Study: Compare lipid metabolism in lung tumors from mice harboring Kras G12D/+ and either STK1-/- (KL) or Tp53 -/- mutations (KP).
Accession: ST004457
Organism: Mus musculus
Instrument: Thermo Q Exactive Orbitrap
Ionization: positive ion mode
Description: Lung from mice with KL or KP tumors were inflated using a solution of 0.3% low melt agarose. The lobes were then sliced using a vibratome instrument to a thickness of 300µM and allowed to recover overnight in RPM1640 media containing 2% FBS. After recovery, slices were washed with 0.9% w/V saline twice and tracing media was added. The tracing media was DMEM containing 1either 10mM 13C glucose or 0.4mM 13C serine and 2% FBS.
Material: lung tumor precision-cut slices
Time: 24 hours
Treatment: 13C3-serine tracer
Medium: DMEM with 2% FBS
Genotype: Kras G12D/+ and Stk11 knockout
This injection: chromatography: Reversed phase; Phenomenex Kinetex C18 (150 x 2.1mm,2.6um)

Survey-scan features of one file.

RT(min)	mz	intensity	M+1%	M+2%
11.76	550.490	1.2e6	-	-
11.76	698.513	4.0e6	64	-
11.76	790.575	2.0e6	-	-
11.76	843.584	2.0e6	-	-
11.77	820.738	6.3e6	54	-
11.77	770.569	2.8e6	76	-
11.77	1499.124	2.1e6	-	-
11.77	1454.060	1.3e6	-	-
11.77	1380.005	1.2e6	-	-
11.78	900.801	9.5e6	65	20
11.78	906.790	2.1e6	-	-
11.78	795.573	1.7e6	-	-
11.79	870.754	5.0e6	76	-
11.79	704.559	4.5e6	40	-
11.79	549.488	3.0e6	-	-
11.79	822.600	1.8e6	-	-
11.79	946.780	1.3e6	-	-
11.79	791.579	1.1e6	-	-
11.80	717.591	6.5e6	57	-
11.80	944.770	4.3e6	-	-
11.80	840.574	3.1e6	-	-
11.80	743.577	1.9e6	-	-
11.81	1496.067	9.3e6	83	-
11.81	828.551	8.1e6	50	-
11.81	768.553	2.7e6	-	-
11.81	1449.072	1.7e6	-	-
11.81	1563.119	1.4e6	-	-
11.81	920.770	1.3e6	-	-
11.82	764.558	9.6e6	44	-
11.82	1573.132	2.2e6	-	-
11.82	1511.151	1.6e6	145	-
11.83	747.601	1.5e6	-	-
11.83	804.551	5.1e6	45	-
11.83	1570.082	4.6e6	-	-
11.83	1473.071	3.4e6	-	-
11.83	1426.083	2.4e6	84	-
11.85	692.548	3.5e6	-	-
11.85	1496.108	3.2e6	86	-
11.86	1571.086	4.8e6	58	-
11.86	1569.146	3.6e6	-	-
11.86	1484.068	2.6e6	78	-
11.87	1422.091	2.4e6	88	-
11.87	1411.094	2.4e6	-	-
11.88	866.626	2.7e6	74	-
11.88	623.503	1.6e6	-	-
11.88	1528.037	1.2e6	147	-
11.88	1553.135	1.0e6	-	-
11.89	1486.076	1.2e6	-	-
11.90	1480.075	2.4e6	82	-
11.90	1454.061	1.4e6	110	-
11.90	767.532	3.4e6	-	-
11.90	1504.076	1.9e6	83	67
11.91	1382.095	2.8e6	65	-
11.91	724.518	2.3e6	-	-
11.91	1460.068	2.2e6	106	-
11.91	1548.136	1.9e6	-	-
11.92	1413.109	1.9e6	46	-
11.92	1462.029	1.8e6	-	-
11.92	816.591	1.0e6	-	-
11.93	1430.058	2.4e6	61	-
11.93	773.530	2.3e6	-	-
11.93	717.561	2.1e6	-	-
11.93	791.578	1.2e6	-	-
11.93	554.477	8.3e5	-	-
11.93	519.441	7.8e5	-	-
11.93	1531.092	7.7e5	-	-
11.94	1504.036	4.0e6	115	-
11.94	1436.068	1.7e6	-	-
11.94	734.511	1.0e6	-	-
11.95	599.503	6.3e6	46	-
11.95	1432.076	5.3e6	91	44
11.95	1472.067	5.0e6	87	-
11.95	1408.072	4.2e6	78	47
11.95	755.578	2.8e6	-	-
11.95	1412.106	2.6e6	-	-
11.95	824.580	2.4e6	50	-
11.95	1507.093	1.7e6	-	-
11.95	714.541	1.7e6	-	-
11.95	1463.032	1.6e6	96	-
11.95	768.580	1.6e6	-	-
11.95	1439.086	1.5e6	-	-
11.95	1388.012	1.4e6	-	-
11.96	1424.106	8.1e6	88	-
11.96	1384.110	7.1e6	89	42
11.96	575.503	5.3e6	42	-
11.96	1432.034	5.0e6	85	42
11.96	772.528	4.3e6	-	-
11.96	730.538	3.1e6	41	-
11.96	1398.089	2.5e6	82	-
11.96	882.601	2.1e6	73	-
11.96	1406.059	1.9e6	-	-
11.96	762.504	1.8e6	67	-
11.96	738.505	1.4e6	75	-
11.96	678.507	1.3e6	-	-
11.96	818.626	1.3e6	-	-
11.96	1422.052	8.5e5	130	-
11.97	792.590	8.7e6	-	-
11.97	725.531	7.1e6	-	-
11.97	710.513	4.2e6	62	-
11.97	1448.066	3.4e6	85	-
